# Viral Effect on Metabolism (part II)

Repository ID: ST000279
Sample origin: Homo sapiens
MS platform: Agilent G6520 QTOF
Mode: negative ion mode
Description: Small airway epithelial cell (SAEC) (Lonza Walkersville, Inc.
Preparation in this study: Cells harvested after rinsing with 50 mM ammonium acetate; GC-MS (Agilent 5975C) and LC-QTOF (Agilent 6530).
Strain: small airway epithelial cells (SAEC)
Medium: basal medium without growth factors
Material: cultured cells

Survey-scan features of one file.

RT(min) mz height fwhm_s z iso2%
13.01 576.028 2.4e3 13 - -
13.01 272.957 2.0e3 14 - -
13.01 1004.648 1.9e3 9 2 -
13.01 954.614 1.7e3 10 1 -
13.01 698.078 1.3e3 12 - -
13.01 1015.642 1.1e3 11 2 -
13.01 756.022 1.1e3 16 - -
13.01 541.334 1.1e3 9 - -
13.03 541.264 1.9e3 15 - -
13.03 195.039 1.8e3 7 - -
13.03 728.045 1.4e3 15 - -
13.03 328.048 1.3e3 7 - -
13.03 932.630 1.2e3 7 2 -
13.03 1114.411 1.1e3 15 1 -
13.04 346.058 1.6e3 10 - -
13.06 736.034 1.1e3 13 - -
13.08 707.051 1.4e3 4 - -
13.08 330.986 1.2e3 7 - -
13.11 130.994 1.5e3 27 - -
13.11 361.192 1.2e3 21 - -
13.11 500.284 1.2e3 5 - -
13.16 388.133 1.7e3 34 - -
13.16 230.990 1.7e3 17 - -
13.16 225.073 1.4e3 17 - -
13.16 377.192 1.3e3 20 - -
13.18 663.355 2.0e3 123 - -
13.18 457.292 1.3e3 7 - -
13.19 235.181 1.6e3 52 - -
13.19 501.271 1.6e3 22 - -
13.19 511.288 1.6e3 14 - -
13.19 477.316 1.4e3 24 - -
13.21 474.269 1.9e3 18 - -
13.21 263.104 1.7e3 26 - -
13.21 444.248 1.6e3 14 - -
13.21 497.274 1.5e3 16 - -
13.21 215.037 1.4e3 60 - -
13.21 603.346 1.4e3 27 1 -
13.21 409.275 1.2e3 22 - -
13.21 397.150 1.1e3 12 - -
13.23 271.081 2.1e3 27 - -
13.23 490.291 1.6e3 18 - -
13.23 207.201 1.4e3 11 - -
13.24 420.254 1.9e3 23 - -
13.24 592.329 1.7e3 126 - -
13.26 230.994 2.2e3 20 - -
13.26 217.102 1.2e3 52 - -
13.28 205.054 2.4e3 30 - -
13.28 347.214 2.1e3 14 - -
13.28 273.240 1.4e3 36 - -
13.28 392.243 1.4e3 26 - -
13.28 286.101 1.4e3 29 - -
13.28 665.339 1.3e3 19 - -
13.28 337.233 1.3e3 11 - -
13.29 255.024 2.4e3 124 - -
13.29 460.297 2.4e3 13 - -
13.29 555.306 1.1e3 26 - -
13.29 773.468 1.1e3 100 - -
13.31 474.274 2.1e3 27 - -
13.31 369.099 1.5e3 59 - -
13.31 545.296 1.2e3 17 - -
13.31 610.350 1.2e3 27 - -
13.31 409.278 1.2e3 17 - -
13.31 542.301 1.1e3 27 - -
13.31 431.178 1.1e3 14 - -
13.33 540.312 1.8e3 130 - -
13.33 230.990 1.8e3 24 - -
13.33 565.322 1.7e3 42 - -
13.33 530.306 1.5e3 21 - -
13.33 286.051 1.4e3 23 - -
13.33 309.085 1.2e3 15 - -
13.33 564.339 1.2e3 10 - -
13.34 359.199 1.7e3 29 - -
13.34 195.036 1.6e3 33 - -
13.34 650.421 1.3e3 44 - -
13.36 220.888 1.3e3 47 - -
13.36 423.325 1.2e3 8 - -
13.38 486.249 1.1e3 7 - -
13.39 446.261 1.9e3 27 - -
13.39 130.996 1.6e3 18 - -
13.39 248.054 1.3e3 7 - -
13.39 544.306 1.1e3 27 - -
13.41 495.277 1.4e3 26 - -
13.41 502.342 1.4e3 38 - -
13.43 404.232 1.8e3 33 - -
13.43 330.988 1.6e3 22 - -
13.43 664.353 1.3e3 54 - -
13.44 637.349 2.1e3 31 - -
13.44 501.277 1.4e3 11 - -
13.44 485.265 1.2e3 21 - -
13.46 504.290 1.1e3 9 - -
13.48 470.255 2.5e3 126 - -
13.48 263.040 1.9e3 54 - -
13.48 530.301 1.5e3 15 - -
13.48 574.309 1.2e3 61 - -
13.48 405.319 1.2e3 17 - -
13.49 663.361 1.9e3 11 - -
13.49 420.259 1.5e3 11 - -
13.51 608.384 2.5e3 177 - -
13.51 464.284 1.3e3 12 - -
13.51 375.183 1.2e3 8 - -
13.53 365.110 2.0e3 151 - -
13.53 318.148 1.9e3 157 - -
13.53 491.285 1.6e3 28 - -
13.53 621.356 1.6e3 69 - -
13.53 327.015 1.3e3 41 - -
13.53 543.295 1.3e3 14 - -
13.53 665.346 1.2e3 12 - -
13.54 511.288 1.9e3 21 - -
13.54 501.269 1.8e3 21 - -
13.54 603.348 1.7e3 62 - -
13.54 531.289 1.6e3 51 - -
13.54 505.284 1.4e3 11 - -
13.54 366.228 1.3e3 11 - -
13.54 367.066 1.1e3 19 - -
13.54 519.300 1.1e3 15 1 -
13.56 566.316 1.1e3 30 - -
13.58 564.345 1.5e3 92 - -
13.58 276.221 1.5e3 40 - -
13.58 491.277 1.5e3 29 - -
13.58 486.254 1.3e3 32 - -
13.59 334.145 2.1e3 49 - -
13.59 415.274 1.4e3 42 - -
13.59 176.979 1.3e3 18 - -
13.59 688.389 1.2e3 116 - -
13.59 405.224 1.2e3 44 - -
13.59 539.312 1.1e3 13 - -
13.61 513.289 2.3e3 148 - -
13.61 271.080 2.0e3 22 - -
13.61 446.267 1.7e3 10 - -
13.61 436.279 1.5e3 42 - -
13.61 253.217 1.4e3 71 - -
13.61 383.119 1.2e3 19 - -
13.61 234.047 1.1e3 7 - -
13.63 444.250 1.6e3 5 - -
13.63 464.297 1.2e3 6 - -
13.63 544.304 1.1e3 21 - -
13.64 583.350 2.3e3 120 - -
13.64 309.083 1.6e3 19 - -
13.64 286.047 1.5e3 42 - -
13.66 565.317 1.7e3 22 - -
13.66 557.318 1.2e3 7 - -
13.66 286.096 1.1e3 11 - -
13.68 477.322 1.8e3 30 - -
13.68 485.267 1.3e3 6 - -
13.68 321.204 1.2e3 56 - -
13.69 180.993 2.0e3 222 - -
13.69 490.294 1.9e3 25 - -
13.69 444.248 1.9e3 96 - -
13.69 661.370 1.6e3 98 - -
13.69 537.329 1.2e3 60 - -
13.69 617.360 1.2e3 75 - -
13.69 584.334 1.1e3 21 - -
13.71 471.266 2.2e3 154 - -
13.71 497.277 1.9e3 67 - -
13.71 529.286 1.8e3 54 - -
13.71 420.257 1.8e3 6 - -
13.71 600.377 1.5e3 158 - -
13.71 210.916 1.1e3 21 - -
13.73 445.280 2.2e3 43 - -
13.73 430.248 1.7e3 91 - -
13.73 436.286 1.5e3 14 - -
13.73 273.239 1.4e3 12 - -
13.73 429.262 1.2e3 46 - -
13.73 542.298 1.1e3 17 - -
13.74 406.248 1.9e3 168 - -
13.74 538.326 1.6e3 149 - -
13.76 351.095 2.4e3 148 - -
13.76 174.957 2.3e3 55 - -
13.76 392.242 1.7e3 22 - -
13.76 565.326 1.5e3 6 - -
13.76 665.338 1.3e3 44 - -
13.76 539.307 1.1e3 9 - -
13.76 498.274 1.1e3 50 - -
13.78 277.058 2.1e3 49 - -
13.78 276.223 2.1e3 23 - -
13.78 375.190 1.2e3 11 - -
13.78 337.232 1.2e3 45 - -
13.79 261.128 2.1e3 60 - -
13.79 359.198 1.3e3 26 - -
13.79 492.310 1.2e3 9 - -
13.79 593.335 1.1e3 43 - -
13.79 266.153 1.1e3 15 - -
13.79 306.152 1.1e3 25 - -
13.81 462.281 2.1e3 83 - -
13.81 625.398 1.9e3 147 - -
13.81 446.257 1.8e3 16 - -
13.81 636.359 1.5e3 56 - -
13.81 286.101 1.3e3 93 - -
13.81 436.279 1.3e3 8 - -
13.83 474.274 2.4e3 7 - -
13.83 485.266 1.3e3 13 - -
13.84 280.985 1.6e3 63 - -
13.86 263.105 1.8e3 35 - -
13.86 529.285 1.8e3 16 - -
13.86 388.134 1.8e3 50 - -
13.86 446.267 1.7e3 13 - -
13.86 235.111 1.5e3 73 - -
13.86 574.315 1.2e3 19 - -
13.88 472.256 2.3e3 129 - -
13.88 565.320 1.8e3 36 - -
13.88 415.275 1.7e3 22 - -
13.88 286.049 1.6e3 55 - -
13.89 230.995 1.6e3 16 - -
13.89 178.984 1.4e3 126 - -
13.89 531.297 1.4e3 18 - -
13.89 392.246 1.4e3 8 - -
13.89 248.053 1.2e3 11 - -
13.91 307.015 1.4e3 100 - -
13.91 499.284 1.3e3 66 - -
13.91 211.065 1.2e3 20 - -
13.93 511.290 1.7e3 49 - -
13.93 330.988 1.6e3 19 - -
13.93 366.227 1.2e3 9 - -
13.93 486.263 1.1e3 7 - -
13.93 545.291 1.1e3 14 - -
13.94 503.284 2.4e3 13 - -
13.94 345.089 2.1e3 155 - -
13.94 755.457 2.0e3 177 - -
13.94 563.354 1.5e3 44 - -
13.99 491.276 1.5e3 15 - -
14.01 419.256 1.8e3 15 - -
14.01 156.951 1.4e3 16 - -
14.01 531.288 1.4e3 19 - -
14.01 278.154 1.3e3 51 - -
14.01 593.335 1.1e3 47 - -
14.03 460.298 2.3e3 23 - -
14.03 502.346 1.4e3 73 - -
14.03 543.299 1.2e3 65 - -
14.03 287.231 1.2e3 29 - -
14.03 220.887 1.1e3 37 - -
14.03 610.353 1.1e3 38 - -
14.04 530.299 1.6e3 32 - -
14.04 392.240 1.5e3 21 - -
14.04 542.301 1.3e3 16 - -
14.04 519.286 1.1e3 11 - -
14.06 490.298 2.0e3 46 - -
14.06 495.273 1.3e3 32 - -
14.06 492.318 1.2e3 27 - -
14.06 619.340 1.1e3 65 - -
14.06 429.262 1.1e3 19 - -
14.08 445.282 2.1e3 11 - -
14.08 271.078 2.0e3 37 - -
14.08 499.289 1.4e3 6 - -
14.08 621.349 1.3e3 12 - -
14.09 503.279 2.4e3 42 - -
14.09 464.290 1.2e3 34 - -
14.11 486.256 1.4e3 6 - -
14.11 317.094 1.2e3 23 - -
14.13 418.253 2.4e3 67 - -
14.13 210.916 1.3e3 34 - -
14.13 623.364 1.1e3 13 - -
14.14 261.128 2.0e3 84 - -
14.14 377.190 1.5e3 81 - -
14.14 257.045 1.1e3 39 - -
14.16 446.262 1.7e3 14 - -
14.16 499.279 1.3e3 9 - -
14.18 195.035 1.8e3 15 - -
14.18 423.324 1.7e3 58 - -
14.18 505.281 1.4e3 33 - -
14.18 557.326 1.2e3 37 - -
14.19 230.990 2.1e3 37 - -
14.19 477.325 1.9e3 40 - -
14.19 273.240 1.7e3 105 - -
14.19 318.150 1.3e3 8 - -
14.19 278.154 1.3e3 49 - -
14.21 650.422 1.3e3 19 - -
14.21 235.111 1.2e3 23 - -
14.21 289.115 1.2e3 7 - -
14.23 485.262 1.2e3 22 - -
14.23 397.144 1.1e3 27 - -
14.23 533.269 1.1e3 8 - -
14.24 195.037 1.6e3 17 - -
14.26 271.080 2.1e3 35 - -
14.26 504.296 1.3e3 18 - -
14.26 574.314 1.1e3 24 - -
14.28 556.321 1.4e3 105 - -
14.28 321.203 1.3e3 81 - -
14.28 369.096 1.2e3 15 - -
14.31 497.277 2.0e3 37 1 -
14.31 446.270 1.8e3 8 - -
14.31 516.292 1.5e3 18 - -
14.31 207.200 1.4e3 12 - -
14.31 415.272 1.2e3 9 - -
14.31 664.349 1.1e3 14 - -
14.33 262.076 2.1e3 156 - -
14.33 419.261 1.9e3 15 - -
14.34 297.202 1.6e3 85 - -
14.34 505.279 1.4e3 16 - -
14.36 309.082 1.6e3 84 - -
14.36 610.350 1.3e3 18 - -
14.36 485.269 1.2e3 9 - -
14.36 217.101 1.2e3 44 - -
14.38 464.295 1.4e3 9 - -
14.39 529.285 1.7e3 38 - -
14.39 516.301 1.5e3 7 - -
14.39 781.470 1.1e3 83 - -
14.39 383.121 1.1e3 54 - -
14.41 501.270 1.8e3 39 - -
14.43 460.302 2.1e3 26 - -
14.44 254.023 2.3e3 127 - -
14.44 420.256 1.7e3 24 - -
14.44 392.242 1.5e3 58 - -
14.44 457.289 1.5e3 109 - -
14.44 566.313 1.3e3 83 - -
14.44 495.276 1.2e3 29 - -
14.44 317.097 1.1e3 23 - -
14.46 462.280 1.7e3 29 - -
14.46 502.254 1.5e3 52 - -
14.46 383.126 1.3e3 15 - -
14.46 531.294 1.2e3 13 - -
14.48 277.058 1.8e3 75 - -
14.48 564.346 1.5e3 50 - -
14.48 415.275 1.5e3 50 - -
14.49 565.320 2.0e3 83 - -
14.49 497.274 1.8e3 24 - -
14.51 280.985 1.4e3 50 - -
14.51 464.290 1.2e3 31 - -
14.53 334.145 2.1e3 51 - -
14.53 430.250 1.4e3 19 - -
14.53 289.116 1.2e3 8 - -
14.53 544.305 1.1e3 44 - -
14.58 287.228 1.3e3 8 - -
14.59 253.217 1.5e3 86 - -
14.59 665.346 1.2e3 7 - -
14.59 276.050 1.2e3 127 - -
14.59 375.188 1.2e3 18 - -
14.59 269.249 1.2e3 18 - -
14.61 351.093 2.2e3 15 - -
14.61 621.355 1.5e3 79 - -
14.61 516.295 1.4e3 12 - -
14.63 266.151 1.5e3 139 - -
14.63 477.318 1.5e3 12 - -
14.63 637.351 1.4e3 42 - -
14.64 517.286 2.0e3 76 - -
14.64 419.259 1.9e3 25 - -
14.64 263.040 1.5e3 19 - -
14.66 369.101 1.7e3 39 - -
14.66 235.182 1.5e3 71 - -
14.66 531.286 1.3e3 11 - -
14.66 341.027 1.2e3 14 - -
14.68 491.285 1.4e3 37 - -
14.69 225.076 1.3e3 10 - -
14.71 418.252 2.3e3 30 - -
14.71 210.918 1.3e3 6 - -
14.71 215.037 1.1e3 79 - -
14.73 563.354 1.6e3 112 - -
14.74 501.268 1.5e3 41 - -
14.74 430.244 1.2e3 8 - -
14.74 478.307 1.2e3 8 - -
14.78 271.082 2.0e3 11 - -
14.78 477.327 1.7e3 11 - -
14.78 495.269 1.3e3 9 - -
14.78 235.110 1.1e3 51 - -
14.79 445.284 2.3e3 55 - -
14.79 156.950 1.9e3 19 - -
14.79 195.035 1.8e3 64 - -
14.81 230.993 1.7e3 7 - -
14.81 436.282 1.5e3 59 - -
14.83 538.958 1.3e3 30 - -
14.84 471.262 1.7e3 7 - -
14.84 359.200 1.5e3 50 - -
14.84 429.264 1.2e3 16 - -
14.84 574.316 1.1e3 10 - -
14.86 339.033 2.1e3 156 - -
14.86 474.276 2.0e3 61 - -
14.86 446.266 1.8e3 35 - -
14.86 334.145 1.8e3 59 - -
14.86 511.295 1.5e3 7 - -
14.86 451.306 1.2e3 31 - -
14.88 430.974 1.5e3 28 - -
14.88 516.297 1.4e3 39 - -
14.88 530.298 1.2e3 18 - -
14.89 117.000 1.1e3 8 - -
14.91 503.280 1.7e3 13 - -
14.91 263.105 1.7e3 74 - -
14.93 418.253 2.2e3 53 - -
14.93 380.975 1.8e3 25 - -
14.93 430.250 1.5e3 51 - -
14.93 464.296 1.1e3 7 - -
14.93 307.011 1.1e3 40 - -
14.96 375.189 1.2e3 18 - -
14.98 274.054 2.4e3 39 - -
14.98 286.048 1.8e3 51 - -
14.99 460.305 2.2e3 46 - -
14.99 419.261 1.9e3 30 - -
14.99 297.201 1.8e3 74 - -
14.99 488.960 1.7e3 19 - -
14.99 543.304 1.3e3 10 - -
15.01 230.989 2.1e3 26 - -
15.01 497.277 1.9e3 16 - -
15.01 263.042 1.7e3 24 - -
15.01 388.134 1.6e3 59 - -
15.01 235.180 1.3e3 10 - -
15.01 287.045 1.2e3 50 - -
15.01 377.194 1.1e3 10 - -
15.03 330.988 2.3e3 71 - -
15.03 431.262 1.7e3 24 - -
15.04 192.070 1.9e3 161 - -
15.04 415.274 1.4e3 15 - -
15.04 341.031 1.1e3 107 - -
